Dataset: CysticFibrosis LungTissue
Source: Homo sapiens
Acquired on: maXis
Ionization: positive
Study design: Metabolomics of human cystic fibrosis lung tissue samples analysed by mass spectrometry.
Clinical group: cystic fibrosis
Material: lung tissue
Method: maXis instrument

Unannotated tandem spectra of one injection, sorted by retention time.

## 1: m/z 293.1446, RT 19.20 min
293.1439	100
174.0702	18
233.0710	11
277.0985	11
269.9271	11
183.0719	9
227.1039	9
189.0351	8
271.1311	8
196.0769	8
249.1117	8
287.7921	7
242.9067	7
220.1254	6
244.9373	6
253.0973	6
224.8852	5
161.0630	5
277.2593	5
139.0509	5
215.9217	5
257.8927	5
138.0396	5
218.0948	5
150.0196	5
212.9202	5
236.9294	5
260.9119	4

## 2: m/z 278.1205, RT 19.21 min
278.1207	100
234.9526	57
216.9410	41
257.9660	19
235.9523	18
236.9436	18
198.9311	16
248.9331	13
252.9608	13
218.9346	12
161.0611	11
217.9400	10
214.9201	9
259.9698	9
227.0992	9
152.0542	8
146.0409	7
181.0574	7
152.9548	7
180.9476	6
195.9107	6
163.0291	6
233.0672	6
247.0940	6
251.0801	6
200.9307	5
147.0538	5
129.0279	5

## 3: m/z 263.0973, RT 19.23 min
263.0992	100
203.0726	20
240.0971	18
225.0907	15
234.0962	15
139.0543	13
212.0832	12
161.0634	11
159.0515	10
183.0744	10
261.1276	10
146.0410	9
244.9387	7
168.0524	7
152.0644	7
207.0482	7
221.9230	6
126.0474	6
181.0622	5
145.0150	5
119.9306	5
177.0490	5
172.0736	5
251.0671	5
189.0422	5
157.0429	5
230.9359	4
251.0271	4

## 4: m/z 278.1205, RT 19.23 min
278.1216	100
234.9529	64
198.9289	19
216.9415	17
235.9538	17
227.1079	16
134.9422	14
236.9489	13
225.0885	10
139.0521	10
183.0766	10
257.9710	10
198.9577	10
161.0680	8
205.0925	8
258.9661	8
252.9597	8
146.0419	7
159.0499	6
253.9604	6
174.0690	6
213.9235	6
247.1030	6
152.9528	5
218.9424	5
207.0512	5
261.9244	5
108.0477	5

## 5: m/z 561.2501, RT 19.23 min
561.2487	100
559.3557	9
547.3186	9
441.7516	5
558.2247	4
559.3265	4
349.8958	4
334.1116	4
166.0967	4
133.0885	4
365.0311	4
408.3398	4
455.1269	4
456.8140	4
393.4445	4
250.0107	3
465.7580	3
469.5458	3
486.7565	3
552.0067	3
359.1935	3
427.3994	3
462.4686	3
472.4323	3
486.1075	3
495.3696	3
325.0845	3
457.3241	3

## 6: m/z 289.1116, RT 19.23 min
289.1110	100
189.0445	15
145.0174	14
207.0481	12
277.9091	12
246.9351	11
247.0914	10
286.9351	10
195.0638	10
233.9220	10
251.0828	10
184.9467	9
233.0694	9
256.9509	9
251.9383	8
266.8942	8
230.9269	7
271.9246	7
193.9476	7
259.0818	7
163.0282	6
242.9308	6
191.9490	6
215.0548	6

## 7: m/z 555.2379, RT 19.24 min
555.2376	100
553.1810	17
447.5243	7
514.1785	7
506.0063	7
297.1372	6
361.3672	6
506.2926	6
520.8724	6
521.7803	6
189.0487	6
372.8327	6
548.7044	6
426.8323	6
339.3907	6
496.5518	6
470.1060	6
477.1457	6
438.8105	5
247.0939	5
540.1208	5
459.8395	5
410.1877	5
499.2122	5
233.0674	5
453.1754	4
526.7936	4
203.0493	4

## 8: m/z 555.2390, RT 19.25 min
555.2405	100
553.1841	16
277.0870	13
477.8067	12
379.1672	9
508.2994	9
454.0506	8
340.9056	8
504.1259	8
464.3610	8
471.7894	7
509.1200	7
360.1669	7
315.9731	7
417.9947	7
457.8206	7
527.0304	7
466.7933	7
101.0055	7
380.3799	7
521.7820	7
451.2254	7
293.1706	7
447.8279	7
233.0623	6
439.8050	5
511.2341	5
516.8116	5

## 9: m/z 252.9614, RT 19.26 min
234.9509	100
216.9424	46
198.9270	28
230.9277	20
232.9287	16
239.9393	15
130.0620	14
219.9404	14
242.9125	14
218.9427	13
231.9418	12
185.9000	12
217.9400	12
248.9308	11
236.9430	10
200.9470	10
208.9270	10
232.1105	9
169.9238	9
203.9118	9
204.9137	9
221.9235	9
173.9646	8
194.9116	8
123.0623	8
164.9689	8
163.9682	8
222.2018	8

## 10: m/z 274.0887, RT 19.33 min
234.9516	100
216.9406	36
257.9664	34
198.9314	25
274.0862	16
180.9458	15
252.9603	13
251.0732	13
258.9791	11
232.9310	10
260.0740	10
158.9249	9
230.9302	8
235.9527	8
237.9591	6
134.9400	6
217.9384	6
241.0791	6
260.9138	6
261.9477	6
238.9219	6
239.9459	6
189.9441	6
230.9001	6
217.8985	6
227.9489	6
250.9434	6
245.9250	5

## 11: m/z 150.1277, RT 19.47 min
135.1061	100
150.1268	68
134.0953	28
134.9418	22
120.0814	17
116.9287	15
121.0852	11
138.9554	11
56.9377	8
143.0955	8
110.9727	8
137.1071	7
139.0577	7
110.0092	6
136.1017	6
130.0076	5
124.9707	5

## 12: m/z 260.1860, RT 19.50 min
260.1852	100
198.9302	50
234.9491	46
216.9381	29
201.1103	26
194.9081	22
212.9198	19
252.9559	19
236.9509	18
144.1050	14
199.9311	14
217.9314	13
235.9493	13
257.9682	13
174.9095	13
213.9398	13
180.9463	12
244.9360	11
208.9263	11
237.9313	10
195.9142	10
192.9683	9
124.9779	9
177.9251	9
167.8847	9
216.8811	9
154.9617	9
128.0362	8

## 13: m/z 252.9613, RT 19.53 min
234.9522	100
252.9636	43
198.9283	42
216.9403	39
232.9330	18
230.9271	17
158.9274	13
235.9499	12
231.9384	11
236.9449	11
214.9224	10
217.9337	9
239.9366	9
142.9912	9
154.9532	9
219.9548	9
248.9472	9
173.9670	9
203.9626	8
205.9179	8
224.0397	8
227.9653	8
203.9215	8
165.0070	8
172.9693	8
210.9831	8
119.9415	8
211.8978	8

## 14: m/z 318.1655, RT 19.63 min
318.1646	100
232.9324	16
306.9019	15
260.9189	12
290.8992	12
249.8972	12
288.9233	10
315.8662	9
215.9247	9
235.9635	9
242.8943	9
243.0555	9
312.9332	9
154.9494	8
233.8853	8
281.9203	8
287.2462	8
296.9231	8
224.9250	8
299.9488	8
252.8776	8
294.9067	8
267.9249	7
276.9092	7
214.9141	7
231.9407	7
268.9159	7
291.9102	7

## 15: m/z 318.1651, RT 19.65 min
318.1656	100
258.9104	11
214.9211	10
296.9339	8
212.0916	8
241.9102	8
261.9091	8
315.1496	8
267.9051	8
272.9301	8
301.9045	8
220.9347	7
290.8845	7
243.9119	7
288.9168	7
221.9140	7
292.8792	7
205.9220	7
259.9031	5
260.9093	5
241.9458	5

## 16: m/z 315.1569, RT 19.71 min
315.1553	100
233.0713	15
277.0932	9
174.9021	9
293.1460	9
268.9152	9
161.0662	8
276.9120	8
251.0833	7
270.9193	7
198.9547	7
248.8954	7
277.9391	6
303.8979	6
189.0394	6
221.9616	6
222.8986	5
215.9398	5
240.1111	5
280.8995	5
304.8977	5
160.0696	5
174.0728	5
269.9301	5
281.0702	5
288.8935	5
213.8966	5
298.8937	5

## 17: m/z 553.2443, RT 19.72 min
553.2501	100
495.2399	25
199.1011	13
233.1626	11
385.8979	11
373.3476	11
495.1930	11
187.0890	10
509.2228	10
480.1298	10
509.1914	10
432.2841	10
110.0721	9
501.4819	9
329.8843	9
247.9091	9
457.1144	9
550.9145	9
448.7578	9
487.6916	9
519.5078	9
463.6583	9
489.4626	9
519.3583	9
379.8951	8
414.8218	8
457.2589	8
521.1223	8

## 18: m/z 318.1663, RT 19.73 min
318.1664	100
315.6609	6
316.1612	2
290.8972	2
232.9325	2
308.9345	2
258.9135	2
261.9229	2
234.0727	1
290.0883	1
260.9071	1
316.6557	1
310.0642	1
267.9211	1
303.7566	1
237.9139	1
216.9096	1
155.0688	1
251.9264	1
268.9028	1
315.1648	1
243.8662	1
253.8995	1
296.9002	1
257.9421	1
281.9062	1
276.9011	1
278.9224	1

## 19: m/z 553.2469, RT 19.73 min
553.2474	100
495.2393	40
496.2502	14
438.2498	12
497.2581	9
503.7831	8
220.1147	7
461.2522	7
485.4035	7
530.7989	7
530.5240	7
460.2323	6
550.7944	6
362.8481	6
363.1733	6
456.4398	6
480.8021	6
399.2006	6
402.7917	6
430.7901	6
431.8264	6
478.3117	6
478.8380	6
505.8066	6
308.2255	5
443.3925	5
505.4713	5
505.5964	5

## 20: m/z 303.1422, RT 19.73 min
303.1421	100
245.8906	16
243.9190	11
263.9066	10
261.9044	9
268.9144	8
224.9609	7
261.9377	7
282.9104	7
294.9474	7
244.8887	7
266.9352	7
280.9353	7
300.9012	7
145.0483	6
260.9133	6
169.0596	6
226.9273	6
218.9453	6
267.9195	6
290.8939	6
224.8955	6
194.9050	5
281.9181	5
230.9287	5
227.8848	5
256.9279	5

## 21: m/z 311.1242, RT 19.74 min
311.1256	100
290.9022	29
260.9229	26
276.9082	24
294.9183	22
258.9354	14
286.9350	14
283.9078	14
207.0548	14
293.9069	13
299.9005	9
270.9203	9
277.1021	9
288.9144	9
233.9380	9
216.9178	9
189.0550	9
254.8888	9
277.9033	9
212.9212	8
295.1625	8
291.8552	8
307.1426	8
172.0585	8
175.9503	8
195.9846	8
282.8904	8
287.1363	8

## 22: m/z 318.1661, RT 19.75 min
318.1653	100
316.1583	3
280.8934	2
213.8782	2
260.9247	2
207.0552	2
294.1447	2
290.9026	2
152.0591	1
194.0683	1
231.8917	1
308.9119	1
235.9058	1
245.9158	1
315.1556	1
224.9245	1
161.0621	1
232.0891	1
287.9311	1
143.9652	1
242.9239	1
288.2280	1
295.0011	1
206.9206	1
241.9475	1
244.8617	1
316.2166	1
232.9348	1

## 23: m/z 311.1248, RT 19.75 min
311.1227	100
276.9150	30
294.9146	21
233.0670	14
260.9146	12
269.9221	12
233.1109	11
268.9109	10
277.1076	10
286.9228	9
264.9084	9
216.0799	8
195.0693	8
221.0176	8
250.9156	8
251.0796	8
264.0792	8
280.9101	8
251.9054	8
285.8970	8
200.0434	7
255.8857	7
291.9019	7
302.9385	7
307.1052	7
193.0808	7
237.1074	7
259.9503	7

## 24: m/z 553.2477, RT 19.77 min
553.2470	100
495.2404	40
496.2439	11
437.2346	6
497.2389	3
438.2401	2

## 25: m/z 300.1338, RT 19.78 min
300.1325	100
146.0406	19
225.0874	10
207.0561	10
155.0474	10
174.0690	9
218.0976	9
248.9525	8
256.0982	8
249.1113	7
189.0444	7
212.9164	7
271.1222	7
183.0784	7
194.9102	6
181.0597	6
159.0470	6
211.9585	6
233.9321	6
251.7800	6
132.9690	5
126.0440	5
280.9027	5
163.0572	5
228.1196	5
139.0490	5
195.0698	5
205.0916	5

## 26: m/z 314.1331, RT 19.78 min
314.1326	100
312.1283	11
139.0481	11
277.1019	10
311.1223	10
259.0848	8
258.9038	8
300.8999	7
242.9127	7
221.0555	7
297.2445	7
264.1270	7
271.1501	7
294.9219	7
308.7861	7
203.9110	7
265.9265	6
145.0475	6
251.1210	6
161.0626	6
213.8814	6
260.9149	6
293.9059	6
137.0555	6
207.9022	6
241.1250	6
255.7677	6
264.9346	6

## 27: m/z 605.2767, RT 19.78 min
605.2742	100
494.7491	10
602.2924	9
566.7943	8
556.9866	8
573.1636	8
507.0745	7
412.8428	7
451.2574	7
534.5724	7
432.3283	7
484.8667	6
389.8867	6
526.7751	6
501.2578	6
218.9647	6
492.1737	6
541.7490	6
405.3192	6
584.6440	6
343.1632	5
507.7543	5
368.8743	4

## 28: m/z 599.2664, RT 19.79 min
599.2629	100
597.2203	14
585.2258	11
382.3158	10
479.2967	9
440.7733	9
542.5081	9
425.1776	8
540.0335	8
570.3112	8
520.0457	8
388.8863	8
498.7993	8
229.1688	7
542.8879	7
546.4793	7
442.6996	7
535.7591	7
547.1581	7
207.0564	6
251.0790	6
129.1083	6
534.7896	6
518.2254	5
445.8153	5
233.0716	5
497.2335	5
511.2495	5

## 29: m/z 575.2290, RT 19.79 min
575.2279	100
517.2207	29
217.0831	10
564.5807	10
524.0750	9
519.2177	8
413.2145	8
400.4070	8
573.1937	8
362.6638	7
452.7580	7
426.3140	7
444.5169	7
496.5595	7
348.8163	7
323.1688	7
428.1838	7
488.5159	7
544.9048	7
136.0820	7
360.6939	7
421.3002	7
448.4827	7
524.4528	7
223.0672	6
573.2991	6
551.8945	6
531.2464	6

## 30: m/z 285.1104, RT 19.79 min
285.1089	100
244.9357	22
137.0345	20
269.9176	18
260.9137	14
152.0598	13
139.0459	12
261.9192	12
283.1301	11
227.1090	11
159.0484	10
194.9135	10
234.0930	10
203.0719	10
251.9023	9
247.1103	9
161.0651	9
238.9165	8
216.1136	8
225.0895	8
233.9732	8
262.1064	8
233.0719	7
263.1617	7
270.9247	7
146.0421	7
183.0881	7
117.0413	7

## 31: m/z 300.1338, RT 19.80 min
300.1349	100
168.0542	21
159.0480	20
161.0647	20
152.0565	18
146.0411	16
137.0365	15
230.9269	13
249.1155	13
277.0967	12
207.0553	12
205.0916	11
181.0658	10
174.0740	9
225.0947	9
132.0408	9
212.9190	9
232.9249	8
276.9374	8
251.0785	7
115.0074	7
278.1263	7
248.9478	6
271.1326	6
233.0691	6
183.0751	6
194.9135	6
284.9012	6

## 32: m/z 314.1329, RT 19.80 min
314.1337	100
276.9133	15
312.1290	13
311.1206	12
290.8990	10
269.9243	9
207.0530	9
233.0653	8
258.8977	8
248.9397	8
285.2785	8
271.1245	8
287.1452	8
292.0443	7
174.9148	7
213.8862	7
254.8804	7
116.9425	7
297.2349	7
290.3513	7
204.0334	7
261.9115	7
130.9048	7
204.8777	7
221.9553	7
283.8900	7
243.9211	6
292.9022	6

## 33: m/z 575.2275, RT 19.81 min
575.2268	100
517.2164	42
518.2229	9
513.4795	6
512.5699	6
451.5411	5
550.8343	5
404.3877	5
529.0027	5
442.4911	5
504.2274	5
291.1276	5
375.9715	5
524.1622	5
571.2192	5
313.8801	5
321.9909	5
436.7967	4
525.2005	4
398.1352	4
401.2673	4
420.8316	4
425.8467	4
523.8754	4
552.4453	4
398.8654	4
419.8941	4
517.9493	4

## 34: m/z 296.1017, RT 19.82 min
296.1023	100
232.9297	45
214.9196	34
158.9250	26
269.9234	22
277.0948	22
247.0856	21
233.0708	19
265.1020	17
207.0580	17
268.9135	16
270.9189	15
260.9081	15
258.9550	14
145.0191	12
159.0320	12
160.9208	11
177.0485	11
204.9290	11
232.9650	11
176.9333	10
211.9295	10
132.9784	10
146.0304	10
194.9129	9
234.9524	9
152.0552	9
186.9232	9

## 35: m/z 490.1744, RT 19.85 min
183.0475	100
225.0940	27
314.1414	26
490.1768	13
140.9991	11
184.0511	9
410.8405	8
350.8714	8
446.8665	8
392.8316	7
428.8499	7
368.8833	7
374.8147	6
315.1447	5
464.8649	5
226.0950	4
120.0098	4
185.0429	4
332.8648	4
151.0699	4
193.1227	4
165.0370	4
333.8561	4
351.8768	4
113.0223	4
429.8487	3
181.0367	3
386.8938	3

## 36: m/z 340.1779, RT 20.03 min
340.1765	100
278.9066	11
299.9021	10
274.8858	8
253.9302	7
314.9301	7
337.6694	7
302.8882	6
311.3107	6
291.8908	6
242.8915	6
330.8863	6
313.8838	6
116.0695	5
298.9027	5
333.8147	5
328.8842	5
151.0758	5
288.8917	5
292.8894	5
308.9059	5
297.9006	4
192.1014	4
252.9058	4
336.8882	4
265.0683	4
309.9058	4
329.8912	4

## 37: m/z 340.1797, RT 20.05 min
340.1781	100
192.1031	14
299.8982	7
269.9194	7
291.9030	6
290.8925	6
329.8815	6
304.8824	6
293.8733	6
189.0931	5
197.1299	5
268.9162	5
261.8688	5
151.0739	4
251.9052	4
252.8856	4
222.9324	4
280.9114	4
230.9241	4
271.9066	4
233.9108	4
311.8860	4
278.9075	4
322.8762	4
228.9314	4
296.8825	4
154.0696	4
207.0518	4

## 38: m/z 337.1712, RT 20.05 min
337.1708	100
276.9065	76
294.9199	62
258.8981	50
290.8929	30
272.8839	29
260.9135	27
208.0601	23
100.9893	23
295.9117	23
312.9267	21
318.9362	20
315.1589	20
278.9098	19
233.9673	19
321.9052	19
248.8831	18
279.8876	18
196.0862	16
261.8606	16
299.9207	16
313.1830	16
250.8977	15
283.8832	15
291.8845	15
276.9471	15
297.9013	15
163.0233	15

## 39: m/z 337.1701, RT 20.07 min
337.1699	100
294.9174	69
233.0700	33
296.9122	28
312.9303	27
276.9070	23
290.8947	20
196.0860	18
258.8981	17
249.1187	14
314.8747	14
295.9241	14
174.0706	13
278.9114	13
293.1395	13
325.8990	13
161.0682	12
317.9365	12
205.0876	11
281.9032	11
260.8859	10
300.8954	10
314.9265	10
321.1143	10
277.9137	10
242.9013	9
308.8982	9
315.1545	9

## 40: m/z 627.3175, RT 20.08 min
627.3200	100
569.3087	20
507.2686	10
536.9395	10
454.9534	9
622.0590	9
556.1534	9
210.1448	8
398.8542	8
455.1612	8
582.3934	8
492.7627	8
547.1226	8
502.8408	8
549.4363	8
609.2255	7
419.3608	7
481.2570	7
569.3960	6
490.8002	5

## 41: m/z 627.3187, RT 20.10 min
627.3221	100
569.3179	10
570.3096	4
245.1156	3
449.2006	2
533.0496	2
624.1948	2
430.2244	2
475.5063	2
389.8648	2
468.4917	2
462.3981	2
625.0085	2
467.1458	2
520.3062	2
270.1231	2
313.1241	2
461.2858	2
469.1460	2
141.0580	2
227.1157	2
444.8793	2
531.7606	2
362.1430	2
505.8328	2
522.0673	2
552.5449	2
564.9893	2

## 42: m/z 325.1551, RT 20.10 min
325.1538	100
299.9075	18
290.8971	13
293.9099	12
323.1487	12
245.9028	11
285.8672	8
265.2472	7
135.0062	7
269.9173	7
109.0836	7
241.8798	7
249.0941	7
260.9100	7
300.8676	6
294.9173	6
300.9141	6
308.9131	6
270.9226	6
286.2826	6
304.9153	6
227.8847	5
263.9012	5
282.8947	5

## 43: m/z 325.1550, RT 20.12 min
325.1557	100
290.8964	8
263.8815	6
246.8770	6
300.9143	5
245.8774	5
260.9171	5
254.8626	5
281.9117	4
263.9054	4
299.9031	4
287.9985	4
301.9358	4
245.9032	4
288.9981	4
226.8907	4
323.1491	4
296.9336	3
147.0517	3
292.9048	3
137.0372	3
193.9464	3
236.9023	3
269.6981	3
261.8642	3
293.2383	3
301.8978	3
247.8714	3

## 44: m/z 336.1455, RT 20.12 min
336.1452	100
294.9167	41
276.9045	17
160.0417	15
258.8959	12
297.8824	11
295.9064	11
296.9158	8
317.9339	8
308.6681	8
281.9207	8
334.1279	8
174.0667	7
323.9814	7
290.9025	7
323.6880	7
260.9007	7
302.9212	7
309.7763	7
299.9269	7
315.1638	7
306.8927	7
276.8396	7
314.8780	7
268.1559	7
290.9448	7
327.7858	7
282.0442	6

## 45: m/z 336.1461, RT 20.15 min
336.1457	100
294.9225	32
334.1491	15
299.9219	13
290.8936	13
309.9032	12
276.9044	11
315.1618	10
312.9325	9
278.9062	9
308.9184	9
314.9227	9
258.8986	8
333.1326	8
259.8925	7
277.9153	7
234.0739	7
233.0743	6
309.1180	6
263.8851	6
189.0765	6
218.1127	6
295.2092	6
316.3931	6
263.7624	5
305.8749	5
277.0962	5
290.9412	5

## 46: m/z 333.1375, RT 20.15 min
333.1359	100
299.8983	25
312.9240	16
317.9330	12
258.8943	11
276.9010	11
289.0182	9
294.9234	8
304.8983	8
290.9024	7
297.8987	7
318.6924	6
233.0669	6
283.9034	6
282.1441	6
322.8978	6
299.7768	5
215.0470	5
264.9649	5
267.8693	5
278.1841	5
301.9023	5
293.8887	5
329.8983	5
304.9628	5
195.0594	5
145.0224	5
291.8981	4

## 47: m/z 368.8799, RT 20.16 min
344.1289	100
348.1639	30
348.6684	23
255.0583	19
345.1351	16
336.1481	15
336.8834	13
333.1392	13
320.8789	12
327.8823	12
230.9333	10
189.0459	9
257.8930	9
275.8743	9
343.1920	9
317.0547	8
191.0539	8
241.9442	8
248.8739	8
346.1164	8
111.0209	8
181.0014	8
334.1259	8
115.0503	7
304.8757	7
344.3827	7
277.8692	7
310.8898	7

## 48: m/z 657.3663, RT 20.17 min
657.3649	100
270.1421	7
461.7246	7
316.1562	7
429.3413	7
595.0601	6
654.2560	6
411.4711	6
580.5851	6
573.8215	6
643.6942	6
449.8135	5

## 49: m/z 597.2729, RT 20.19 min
597.2747	100
539.2680	26
540.2726	10
541.2746	3
481.2575	2
482.2787	1
541.3862	1
532.8016	1
386.1638	1
465.3983	1
429.7748	1
450.4616	1
551.2800	1
471.0641	1
522.1580	1
539.4119	1
385.8200	1
430.7481	1
508.7746	1
415.3891	1
447.5039	1
493.6880	1
480.8143	1
512.5800	1

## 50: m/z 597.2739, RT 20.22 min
597.2739	100
539.2686	24
540.2697	6
481.2663	3
541.2740	2
495.2372	1
129.1014	1
437.4955	1

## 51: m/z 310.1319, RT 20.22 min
310.1313	100
308.1229	22
286.9302	20
260.9184	17
294.9252	17
240.9311	13
269.9166	13
248.9004	13
233.0660	12
285.1009	11
257.8900	11
250.9173	10
181.0899	9
235.0607	9
276.9082	9
246.7896	9
269.2510	9
173.9303	9
215.8842	9
307.1401	9
130.0498	9
159.0524	9
266.0852	9
287.9232	9
293.9197	9
226.0948	9
270.9468	8
253.9525	8
